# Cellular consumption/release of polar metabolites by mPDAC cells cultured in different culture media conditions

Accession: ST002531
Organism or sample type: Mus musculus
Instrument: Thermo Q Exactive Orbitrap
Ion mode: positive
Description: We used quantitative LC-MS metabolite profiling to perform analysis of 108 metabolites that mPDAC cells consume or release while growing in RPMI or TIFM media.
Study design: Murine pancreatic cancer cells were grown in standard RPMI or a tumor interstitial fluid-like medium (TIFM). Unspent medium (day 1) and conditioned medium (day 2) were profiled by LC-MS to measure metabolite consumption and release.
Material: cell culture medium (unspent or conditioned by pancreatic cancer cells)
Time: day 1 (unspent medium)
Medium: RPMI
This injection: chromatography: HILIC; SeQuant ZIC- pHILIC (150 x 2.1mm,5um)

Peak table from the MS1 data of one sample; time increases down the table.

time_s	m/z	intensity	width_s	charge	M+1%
153	214.158	1.2e5	11	-	-
153	591.497	1.2e5	25	-	-
153	159.550	9.5e4	6	-	-
153	225.124	9.2e4	19	-	-
154	158.082	1.5e5	14	-	-
154	174.113	1.2e5	19	-	-
154	840.696	6.3e4	56	-	-
154	848.698	5.7e4	14	-	-
154	176.092	5.2e4	33	-	-
154	155.118	4.7e4	16	-	-
155	169.134	1.9e5	22	-	-
155	335.358	1.9e5	31	-	-
155	739.607	1.1e5	18	-	-
155	372.348	1.1e5	41	-	-
155	244.119	7.8e4	23	-	-
155	128.071	7.7e4	25	-	-
156	114.092	4.2e5	13	-	-
156	190.128	3.5e5	18	-	-
156	382.301	2.9e5	22	-	-
156	267.146	1.1e5	12	-	-
156	247.167	8.0e4	16	-	-
156	322.911	7.8e4	44	-	-
156	147.064	6.5e4	10	-	-
156	663.455	6.0e4	14	-	-
156	181.139	4.8e4	12	-	-
158	188.121	2.8e5	13	-	-
158	227.176	2.7e5	17	1	15
158	188.128	1.5e5	20	-	-
158	177.070	7.3e4	42	-	-
158	139.018	7.0e4	28	-	-
159	125.071	3.4e5	43	-	-
159	203.184	2.2e5	44	-	-
159	191.111	2.2e5	49	-	-
159	134.072	6.0e4	15	-	-
159	139.051	5.2e4	46	-	-
160	152.111	5.3e5	17	-	-
160	137.091	1.2e5	28	-	-
160	100.076	8.1e4	28	-	-
161	127.087	1.8e5	39	-	-
161	189.124	8.2e4	25	-	-
